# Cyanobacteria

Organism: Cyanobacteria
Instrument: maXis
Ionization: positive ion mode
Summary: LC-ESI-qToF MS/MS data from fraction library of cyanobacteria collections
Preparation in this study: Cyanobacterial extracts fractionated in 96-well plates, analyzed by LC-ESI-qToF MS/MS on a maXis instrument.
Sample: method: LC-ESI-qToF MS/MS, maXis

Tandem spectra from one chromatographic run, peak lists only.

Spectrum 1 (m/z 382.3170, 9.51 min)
	54.0812;50
	95.0839;44
	100.0771;49
	116.0463;60
	124.0536;44
	171.1261;80
	173.0992;55
	176.8941;47
	180.0809;51
	184.8859;57
	201.0465;52
	205.2230;55
	219.2134;51
	225.1672;58
	226.9564;44
	227.1814;43
	229.0172;69
	231.1356;42
	262.1773;50
	281.3470;52
	299.1662;74
	313.2102;53
	321.2050;100
	343.0537;42
	343.1411;57
	352.8541;48
	354.7401;67
	361.2445;60
	363.3612;55
	367.3350;44
	367.3616;51
	380.2038;53
	380.2930;51
	380.3288;43
	380.3475;95
	380.7437;56

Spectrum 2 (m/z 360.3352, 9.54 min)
	69.0269;16
	95.0820;10
	103.0562;19
	105.0709;100
	106.0701;12
	109.1109;13
	120.0751;14
	122.0967;89
	122.1246;13
	123.1027;10
	137.1172;12
	144.1376;13
	158.9650;20
	172.1218;10
	213.1703;18
	224.1691;10
	226.9494;19
	229.0836;10
	256.2631;20
	257.1987;12
	267.2768;10
	283.2926;11
	293.2532;15
	303.2162;17
	305.1280;11
	310.9836;11
	334.9079;10
	343.2197;12
	357.2252;14
	358.1488;11
	358.2326;7
	358.3202;10

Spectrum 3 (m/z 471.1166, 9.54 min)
	116.0528;29
	117.0584;11
	127.8852;11
	128.1486;9
	131.0794;9
	139.1326;12
	147.0880;9
	147.1218;14
	154.0004;8
	172.1162;100
	173.1166;8
	180.9149;9
	208.0715;9
	226.9687;10
	253.0361;10
	254.9511;11
	265.9532;9
	270.9896;9
	271.0158;11
	286.0402;20
	288.0385;16
	300.0410;10
	312.0686;9
	315.1513;9
	316.1516;10
	319.0020;10
	330.6582;10
	375.2126;10
	391.3164;10
	395.1553;11
	452.3837;9
	467.5326;9
	468.2987;10
	468.5240;10
	469.2919;27
	469.5451;13

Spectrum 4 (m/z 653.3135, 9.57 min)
	158.9640;15
	366.1696;13
	420.2367;12
	421.2428;36
	422.2504;29
	423.2489;22
	447.9119;15
	448.2709;14
	450.2655;20
	451.2130;17
	466.2308;35
	476.2159;19
	492.2332;18
	493.2062;14
	503.2461;100
	504.2466;30
	521.2933;26
	522.2983;22
	537.2741;13
	539.2612;18
	547.2643;16
	549.2857;52
	550.2874;42
	551.2555;15
	552.2659;22
	565.2800;36
	566.2863;75
	567.2903;30
	575.2629;18
	576.2705;23
	580.2553;12
	593.2712;33
	595.2944;14
	607.2968;12
	635.2732;20
	636.2870;15

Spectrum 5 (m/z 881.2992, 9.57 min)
	172.1161;18
	268.0229;4
	286.0352;7
	471.1073;100
	472.1069;40
	473.1044;75
	474.1101;19
	475.1027;11
	476.1068;6
	877.3700;4

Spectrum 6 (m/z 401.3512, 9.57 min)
	105.0677;45
	107.0489;39
	109.1008;44
	135.1168;44
	143.0827;43
	147.0785;44
	147.1250;44
	149.1333;74
	159.1195;59
	161.1348;56
	171.1107;39
	173.1318;50
	175.1109;70
	176.1279;56
	183.1128;48
	183.1348;40
	184.1268;40
	189.1374;50
	193.1267;40
	201.1579;39
	217.1537;40
	217.2025;45
	233.1547;73
	247.1740;40
	253.2136;69
	282.2256;41
	300.2997;44
	306.2657;40
	337.2971;43
	339.3149;48
	365.3111;66
	369.3362;40
	383.3330;100
	384.3448;91
	399.2125;55
	399.3556;44

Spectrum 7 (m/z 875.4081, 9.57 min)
	172.1162;12
	471.1063;100
	472.1073;15
	473.1059;17

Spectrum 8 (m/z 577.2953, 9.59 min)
	151.0786;15
	237.1688;15
	272.0576;14
	327.1685;14
	414.3523;13
	419.2138;16
	421.2299;27
	433.2107;18
	434.1987;25
	447.2098;33
	449.2274;13
	460.2222;31
	461.1936;30
	461.2324;25
	476.2115;25
	477.2231;13
	493.2679;14
	503.2498;24
	504.2487;16
	505.2660;17
	521.2531;30
	522.2886;28
	531.2492;24
	533.2536;23
	535.3466;14
	548.2714;13
	549.2852;100
	550.2906;24
	561.2847;83
	562.2935;57
	563.2770;15
	564.2753;13
	566.3755;13
	574.4205;14
	575.3596;17
	575.4109;13

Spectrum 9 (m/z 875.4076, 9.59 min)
	49.9734;5
	76.9773;4
	116.0568;5
	128.1438;6
	158.9607;6
	172.1139;13
	172.1475;5
	226.9533;7
	239.9619;4
	265.9528;4
	288.0363;5
	306.0141;4
	322.6573;6
	328.9233;6
	362.9398;4
	365.3277;4
	403.2308;4
	458.2109;4
	471.1041;100
	472.1030;24
	473.0975;20
	474.7920;4
	475.3730;4
	489.1609;6
	494.5923;4
	495.3138;6
	515.1719;5
	520.3460;4
	535.2592;5
	543.2143;5
	643.2632;6
	675.4750;5

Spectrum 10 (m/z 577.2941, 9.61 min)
	139.1720;11
	200.9556;11
	235.1253;13
	275.1230;10
	291.2083;10
	328.2161;12
	363.2654;11
	374.2177;10
	383.1137;11
	420.1984;12
	421.2389;19
	422.2428;14
	433.1952;17
	447.2098;19
	448.2176;15
	449.2393;21
	460.2270;14
	461.2282;34
	462.2366;14
	474.2392;11
	488.2222;13
	494.2581;11
	503.2343;13
	517.2459;12
	521.2488;27
	521.2947;25
	531.2426;15
	533.2552;13
	549.2819;50
	550.2886;24
	561.2866;100
	562.2876;35
	563.2861;11
	574.4373;12
	575.3721;18
	575.4227;18

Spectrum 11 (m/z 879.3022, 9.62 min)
	116.0538;9
	172.1168;24
	173.0935;6
	173.1221;5
	226.0906;6
	246.1304;5
	248.1601;6
	265.1938;6
	265.9622;7
	268.0223;9
	286.0334;10
	313.1931;6
	315.0972;6
	324.1416;6
	336.9341;6
	361.2321;5
	407.9700;9
	419.2581;6
	456.2960;6
	459.3268;6
	463.2878;7
	471.1063;100
	472.1089;41
	472.9178;6
	473.1024;67
	474.1076;21
	475.0893;17
	494.5519;6
	495.2866;5
	497.3120;6
	658.3763;7
	747.0411;6
	764.2399;6
	813.8069;7
	875.4263;9
	877.4210;8

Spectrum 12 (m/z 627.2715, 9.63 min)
	188.0176;8
	208.9414;7
	215.1056;9
	237.1502;8
	240.1431;6
	254.1410;9
	272.1395;8
	283.2784;7
	294.9139;7
	299.2068;7
	309.0387;6
	319.0473;7
	352.8924;9
	367.2235;8
	374.2487;6
	375.2500;8
	380.3757;9
	427.2805;7
	441.3850;7
	455.1072;8
	455.1412;7
	476.2320;6
	502.2535;6
	508.1813;12
	537.0969;9
	537.2225;100
	537.3017;7
	538.2318;48
	541.2359;7
	545.2653;8
	553.2427;7
	573.2585;7
	585.3707;7
	617.5151;7
	624.4431;7
	625.4686;7
